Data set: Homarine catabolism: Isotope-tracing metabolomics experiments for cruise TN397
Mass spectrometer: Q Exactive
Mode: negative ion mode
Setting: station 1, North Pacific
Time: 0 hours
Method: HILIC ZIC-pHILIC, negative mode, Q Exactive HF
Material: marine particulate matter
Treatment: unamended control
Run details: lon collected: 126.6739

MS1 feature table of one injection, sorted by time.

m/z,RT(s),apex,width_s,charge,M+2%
96.976,5,4.2e5,4,-,-
112.003,5,4.1e5,3,-,-
112.998,5,4.1e5,4,-,-
88.003,5,4.0e5,8,-,-
85.040,5,3.4e5,4,-,-
99.055,5,2.0e5,6,-,-
94.029,6,5.5e5,5,-,-
140.046,6,5.1e5,3,-,-
146.035,6,4.7e5,3,-,-
175.062,6,4.6e5,7,-,-
138.030,6,4.5e5,5,-,-
100.039,6,4.3e5,4,-,-
162.067,6,4.1e5,4,-,-
84.019,6,4.0e5,4,-,-
149.046,6,4.0e5,3,-,-
133.040,6,3.9e5,3,-,-
116.024,6,3.8e5,3,-,-
161.046,6,3.7e5,3,-,-
160.051,6,3.5e5,3,-,-
87.019,6,3.4e5,6,-,-
101.035,6,3.2e5,6,-,-
112.039,6,3.1e5,3,-,-
134.894,6,2.9e5,16,-,-
189.078,6,2.8e5,3,-,-
128.034,6,2.4e5,4,-,-
187.062,6,2.3e5,8,-,-
135.055,6,2.3e5,11,-,-
173.046,6,2.2e5,4,-,-
135.030,6,2.0e5,3,-,-
151.062,6,1.8e5,4,-,-
193.073,6,1.6e5,5,-,-
88.987,6,1.3e5,14,-,-
188.057,6,1.3e5,13,-,-
136.891,6,1.2e5,15,-,-
103.003,6,1.2e5,5,-,-
176.057,6,9.6e4,10,-,-
103.039,6,7.8e4,8,-,-
140.965,6,4.8e4,6,-,-
136.939,7,3.3e5,5,-,-
117.018,8,2.5e5,20,-,-
115.003,8,2.0e5,11,-,-
165.019,8,9.8e4,19,-,-
129.018,8,6.3e4,8,-,-
97.958,9,4.6e5,76,-,-
144.975,9,1.2e5,50,-,-
260.873,9,1.2e5,30,-,-
114.935,9,9.3e4,22,-,-
180.942,9,9.1e4,24,-,-
216.089,9,7.4e4,6,-,-
176.932,9,6.1e4,13,-,-
122.035,10,5.0e5,14,-,-
186.078,10,3.0e5,6,-,-
135.067,10,2.3e5,6,-,-
158.047,10,2.1e5,5,-,-
107.037,10,1.9e5,5,-,-
238.891,10,1.9e5,21,-,-
161.083,10,1.8e5,6,-,-
202.073,10,1.7e5,7,-,-
174.078,10,1.6e5,4,-,-
203.093,10,1.2e5,5,-,-
213.089,10,1.1e5,9,-,-
95.060,10,1.1e5,19,-,-
156.056,10,1.1e5,5,-,-
84.044,10,9.3e4,20,-,-
174.067,10,9.2e4,29,-,-
134.059,10,8.8e4,13,-,-
146.055,10,8.5e4,18,-,-
122.071,10,7.7e4,29,-,-
188.939,10,7.4e4,15,-,-
169.051,10,6.3e4,7,-,-
158.934,10,5.4e5,19,-,-
336.859,10,1.7e5,16,-,-
61.036,10,1.3e5,23,-,-
154.918,10,7.8e4,15,-,-
124.954,10,6.6e4,9,-,-
61.998,11,1.3e5,7,-,-
63.991,11,1.1e5,16,-,-
96.712,11,7.2e4,13,-,-
158.008,12,3.2e5,267,-,-
199.170,12,6.7e4,9,-,-
358.841,12,6.2e4,16,-,-
166.957,13,1.7e5,17,-,-
224.906,13,1.5e5,18,-,-
162.959,13,1.4e5,14,-,-
293.176,13,6.1e4,11,-,-
157.051,14,5.4e5,24,-,-
80.011,14,2.8e5,77,-,-
187.073,14,8.1e4,10,-,-
126.030,14,8.1e4,19,-,-
336.328,14,7.8e4,14,-,-
136.952,14,7.3e4,16,-,-
228.070,14,7.0e4,8,-,-
61.043,15,6.8e4,6,-,-
127.039,15,6.0e4,7,-,-
117.091,16,8.4e4,22,-,-
112.039,16,8.2e4,45,-,-
96.942,16,7.7e4,17,-,-
117.045,16,7.0e4,10,-,-
110.071,16,6.3e4,19,-,-
122.967,17,1.9e5,13,-,-
218.905,17,8.9e4,34,-,-
119.035,17,7.1e4,38,-,-
61.001,18,3.7e5,6,-,-
96.019,18,5.9e4,10,-,-
61.115,20,2.7e5,27,-,-
216.089,20,9.7e4,20,-,-
93.045,20,6.9e4,22,-,-
120.937,21,1.2e5,24,-,-
61.027,22,9.2e4,16,-,-
157.011,22,7.3e4,12,-,-
170.996,22,6.8e4,10,-,-
117.928,22,4.8e4,10,-,-
164.046,24,6.7e4,15,-,-
284.268,24,1.5e5,24,-,-
235.121,24,8.7e4,31,-,-
155.036,25,1.1e5,17,-,-
108.039,25,9.6e4,23,-,-
188.094,25,8.2e4,13,-,-
143.035,25,6.8e4,16,-,-
169.051,25,6.7e4,7,-,-
115.050,25,6.4e4,15,-,-
211.074,25,6.3e4,19,-,-
136.891,25,6.1e4,5,-,-
151.051,25,5.8e4,11,-,-
91.039,26,8.3e4,21,-,-
199.073,27,9.0e4,21,-,-
142.040,27,8.2e4,17,-,-
140.046,27,7.7e4,24,-,-
201.089,27,5.7e4,10,-,-
199.170,28,5.6e4,14,-,-
113.023,29,5.5e4,5,-,-
123.902,29,5.0e4,16,-,-
61.027,30,8.5e4,10,-,-
109.051,30,6.8e4,7,-,-
96.978,30,5.5e4,10,-,-
147.030,30,4.7e4,10,-,-
124.001,31,4.3e4,11,-,-
175.062,32,2.7e5,6,-,-
119.060,32,1.4e5,18,-,-
158.072,32,1.1e5,20,-,-
94.004,32,7.5e4,10,-,-
136.952,32,6.4e4,36,-,-
239.106,32,5.9e4,18,-,-
178.073,32,5.2e4,9,-,-
215.010,32,5.0e4,5,-,-
117.045,33,7.4e4,13,-,-
97.010,34,1.0e5,13,-,-
358.841,34,4.9e4,7,-,-
61.005,35,1.2e5,11,-,-
115.014,35,6.4e4,13,-,-
61.027,37,1.1e5,17,-,-
238.128,37,6.1e4,10,-,-
170.996,37,5.3e4,5,-,-
201.089,38,4.9e4,5,-,-
96.909,39,1.9e5,5,-,-
97.008,39,1.3e5,8,-,-
248.767,39,5.7e4,5,-,-
84.027,40,1.1e5,15,-,-
149.082,40,7.5e4,7,-,-
147.030,40,6.1e4,15,-,-
83.043,40,4.7e4,6,-,-
214.081,42,9.3e4,18,-,-
206.047,42,7.5e4,11,-,-
456.809,42,4.8e4,7,-,-
61.027,43,9.8e4,15,-,-
239.140,43,7.9e4,72,-,-
116.034,43,6.7e4,59,-,-
203.093,44,5.6e4,25,-,-
110.024,44,6.9e4,41,-,-
142.040,46,1.2e5,9,-,-
239.106,46,7.0e4,27,-,-
123.900,46,5.4e4,12,-,-
61.036,47,1.2e5,46,-,-
61.037,47,6.9e4,7,-,-
120.937,48,1.0e5,47,-,-
117.045,48,7.2e4,13,-,-
96.942,48,6.8e4,18,-,-
196.062,48,6.7e4,6,-,-
164.082,50,1.1e5,37,-,-
68.024,50,8.8e4,16,-,-
204.089,50,8.0e4,20,-,-
93.045,50,7.6e4,7,-,-
93.028,50,7.1e4,10,-,-
149.083,50,6.6e4,19,-,-
176.082,50,5.6e4,11,-,-
179.057,50,4.9e4,7,-,-
123.019,51,6.4e4,11,-,-
101.035,52,8.7e4,6,-,-
96.019,52,5.5e4,18,-,-
61.043,53,6.7e4,5,-,-
211.912,53,6.3e4,12,-,-
199.170,53,6.2e4,24,-,-
213.089,54,1.1e5,15,-,-
125.071,54,6.5e4,16,-,-
283.265,54,5.5e5,391,-,-
84.044,54,1.0e5,20,-,-
94.004,54,6.8e4,13,-,-
221.154,54,5.2e4,14,-,-
188.094,56,8.4e4,26,-,-
139.050,56,7.8e4,8,-,-
